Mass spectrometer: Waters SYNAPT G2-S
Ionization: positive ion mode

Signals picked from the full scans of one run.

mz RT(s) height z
731.952 608 4.5e3 -
731.868 608 4.2e3 -
766.984 608 3.2e3 -
769.489 612 7.2e3 -
748.461 612 7.1e3 -
712.248 612 5.9e3 -
733.959 612 5.4e3 -
726.949 612 5.1e3 -
756.980 612 3.9e3 -
788.503 615 8.4e3 -
770.483 615 7.8e3 -
731.470 615 7.4e3 -
702.452 615 4.9e3 -
702.250 615 3.9e3 -
741.969 615 3.8e3 -
694.634 620 4.8e3 -
722.861 620 4.7e3 -
761.881 620 4.0e3 -
806.523 620 3.8e3 -
777.478 620 3.7e3 -
804.006 620 3.6e3 -
686.437 624 6.0e3 2
744.267 624 5.3e3 -
781.501 624 5.2e3 -
701.282 624 5.2e3 -
679.421 624 4.9e3 -
753.071 624 4.5e3 -
723.854 624 4.3e3 -
724.953 624 3.8e3 -
681.425 624 3.7e3 -
751.881 624 3.3e3 -
759.266 624 3.1e3 -
790.694 624 2.7e3 -
773.492 629 6.8e3 -
667.425 629 5.9e3 -
706.243 629 5.2e3 -
840.537 629 5.0e3 -
697.262 629 4.3e3 -
772.500 629 3.9e3 -
735.265 629 3.6e3 -
